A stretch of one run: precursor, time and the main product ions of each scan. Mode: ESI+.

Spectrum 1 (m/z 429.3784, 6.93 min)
121.1040 5
123.0813 11
137.0975 4
149.0974 100
150.1010 18
151.0770 90
152.0804 6
165.0933 6
175.1154 12
177.0933 15
189.1295 4
191.1094 41
205.1239 16
219.1411 7

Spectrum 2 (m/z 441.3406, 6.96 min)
123.0428 7
123.0808 8
123.1181 7
137.0981 8
149.0962 5
149.1331 5
151.0770 9
165.0930 100
166.0956 11
177.0915 4
179.0710 7
179.1070 4
181.0863 5
193.0887 5
197.0799 4
203.1109 6
205.1243 5

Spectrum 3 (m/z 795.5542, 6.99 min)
123.0425 1
123.0824 1
133.0873 1
137.0608 1
181.0854 1
195.1038 1
197.0807 1
209.0834 1
223.0951 1
237.1114 1
267.1223 1
499.3403 1
793.4467 1
793.5283 1
795.5546 100

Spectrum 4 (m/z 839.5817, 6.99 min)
97.0670 1
101.0617 1
113.0606 1
123.0437 1
133.0872 1
137.0580 1
165.0928 1
181.0842 1
193.0850 1
209.0815 1
211.0963 1
223.0969 1
237.1105 1
251.1310 1
253.1090 1
253.1445 1
419.1974 1
839.5819 100

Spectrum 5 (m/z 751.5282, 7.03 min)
123.0433 1
137.0592 1
695.4939 1
751.5274 100

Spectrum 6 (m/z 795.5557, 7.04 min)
123.0438 1
123.0824 1
133.0881 1
209.0801 1
795.5543 100

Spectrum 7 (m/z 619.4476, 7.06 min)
540.0120 1
558.0250 1
619.4480 100

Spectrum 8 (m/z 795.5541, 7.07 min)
123.0818 1
133.0877 1
181.0845 1
737.5143 1
795.5504 100

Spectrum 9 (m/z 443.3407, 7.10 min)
137.0984 1
149.0976 1
165.0929 13
166.0954 1
443.3404 100

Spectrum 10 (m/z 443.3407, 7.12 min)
137.0984 1
165.0930 17
166.0969 1
443.3405 100

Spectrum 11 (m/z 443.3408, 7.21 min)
165.0929 83
166.0963 6
443.3404 100

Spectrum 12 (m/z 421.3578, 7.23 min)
89.0603 9
133.0882 6
134.9852 14
152.9965 29
162.9809 32
180.9915 100
199.0016 11

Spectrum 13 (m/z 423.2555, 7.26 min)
134.9854 17
152.9963 28
162.9810 36
180.9917 100
181.9953 5
199.0030 8

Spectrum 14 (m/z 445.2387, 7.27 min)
165.0926 36
179.0703 8
259.0371 7
315.1011 8
333.1117 5
389.1761 10
443.3402 100
445.2389 22

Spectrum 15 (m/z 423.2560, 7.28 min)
134.9858 16
152.9963 31
162.9811 35
180.9915 100
199.0025 8

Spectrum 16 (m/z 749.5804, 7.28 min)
97.0648 6
123.0424 5
181.0859 5
237.1128 6
263.2031 6
321.2637 5
339.2742 8
357.2838 100
358.2857 26
389.1724 7
445.2381 72
446.2421 19
447.2414 5
590.4263 75
591.4342 30
592.4413 11
608.4393 21
609.4401 8

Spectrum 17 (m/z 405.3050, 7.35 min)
123.0822 4
151.0770 100
152.0811 10
191.1082 12
205.1248 4

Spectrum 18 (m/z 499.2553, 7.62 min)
99.0442 37
123.0430 100
123.0810 67
163.0745 38
165.0540 42
179.0697 46
181.0844 40
195.1008 51
209.0821 61
221.1190 34
223.0955 34
237.1130 70
253.1083 37
255.1227 44
267.1242 34
295.1512 37
497.3650 49
499.2560 36

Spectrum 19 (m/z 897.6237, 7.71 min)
123.0430 8
137.0588 3
169.0880 2
181.0878 2
195.0987 3
197.0853 3
209.0821 2
211.0948 2
237.1166 3
251.1273 2
253.1468 2
255.1217 3
267.1246 3
271.1155 2
295.1540 3
341.1649 2
459.2271 3
897.6223 100

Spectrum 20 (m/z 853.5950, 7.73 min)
97.0648 2
99.0464 2
123.0441 5
133.0855 2
137.0609 2
177.0882 2
179.0719 2
209.0795 2
223.0965 2
237.1126 2
239.0879 2
255.1289 2
267.1219 2
277.1073 2
369.1911 2
381.1920 2
459.2212 2
853.5952 100

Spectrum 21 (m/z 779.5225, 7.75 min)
123.0427 6
137.0573 4
193.0825 2
195.1017 3
197.0807 4
209.0807 4
237.1108 3
239.1311 2
253.1077 3
267.1224 2
269.1401 4
271.1213 3
295.1547 3
311.1532 2
329.1621 4
403.1989 3
777.4053 2
779.5219 100

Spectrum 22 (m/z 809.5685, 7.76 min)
99.0454 3
123.0427 5
123.0805 4
137.0587 4
181.0849 3
193.0824 3
195.1015 3
197.0793 5
209.0805 4
211.0961 4
235.1318 5
237.1144 3
253.1110 3
255.1203 3
267.1209 3
337.1639 3
397.1906 2
809.5679 100

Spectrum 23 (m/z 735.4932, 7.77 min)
109.0658 2
123.0427 5
123.0813 4
181.0849 2
193.0840 2
197.0805 4
209.0812 3
237.1127 2
253.1407 2
255.1241 3
267.1227 2
271.1150 2
341.1581 3
353.1617 2
381.1918 2
415.1989 3
677.4861 2
735.4938 100

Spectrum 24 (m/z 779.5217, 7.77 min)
113.0612 7
123.0415 16
123.0802 11
137.0584 10
177.0901 7
181.0851 8
195.1012 8
197.0819 7
211.0945 7
223.0981 10
237.1142 7
251.1329 8
255.1241 13
327.1460 8
329.1601 11
387.2024 8
403.1952 9
779.5238 100

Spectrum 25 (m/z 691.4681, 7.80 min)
123.0423 9
123.0806 4
137.0580 5
137.0958 3
169.0874 3
177.0884 3
181.0866 5
193.0861 4
195.1013 4
197.0811 6
209.0817 5
255.1222 5
271.1181 3
295.1547 4
329.1622 6
385.1909 4
633.4611 3
691.4681 100

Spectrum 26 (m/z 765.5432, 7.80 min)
123.0417 15
123.0798 6
137.0585 7
139.0749 8
181.0852 6
193.0875 6
195.1009 6
197.0795 9
209.0792 13
235.1316 7
237.1131 14
255.1234 6
325.1655 6
341.1595 10
367.1739 6
403.1997 8
443.2260 6
765.5424 100

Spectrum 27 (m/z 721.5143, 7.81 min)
123.0418 10
123.0828 5
137.0591 6
177.0896 5
181.0833 5
183.0646 4
195.1001 4
197.0810 11
207.1026 4
209.0816 9
211.0938 4
235.1331 4
255.1251 5
329.1608 7
385.1852 4
403.1968 4
719.3857 5
721.5167 100

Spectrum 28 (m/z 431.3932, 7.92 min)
95.0870 4
97.0663 4
109.0667 7
123.0431 8
123.0817 9
137.0606 8
139.0767 5
149.0977 100
150.1005 10
169.0884 5
175.1131 5
177.0925 8
189.1290 28
197.0784 5
203.1437 4
209.0790 6

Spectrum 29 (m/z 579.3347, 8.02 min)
115.0751 8
123.0443 12
123.0820 21
180.9906 53
181.0863 11
197.0787 13
209.0812 9
216.9891 14
219.0063 9
235.0029 29
237.0546 11
244.9869 16
262.9975 100
264.0005 11
295.1535 9
311.1491 10
323.1478 14
577.3676 8

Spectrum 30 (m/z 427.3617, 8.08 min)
97.0651 6
109.1009 7
123.0430 12
123.0828 9
137.0981 9
149.0978 14
163.1149 9
165.0927 100
166.0958 11
175.1124 7
177.0927 13
179.1076 6
191.1083 10
203.1087 11
205.1245 14
209.0799 7
223.0968 6
237.1123 9

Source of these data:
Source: Homo sapiens
MS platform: maXis
Material: feces (swab extract)
Extract: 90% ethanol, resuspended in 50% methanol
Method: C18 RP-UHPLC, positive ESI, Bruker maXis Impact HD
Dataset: feeding study
Accession: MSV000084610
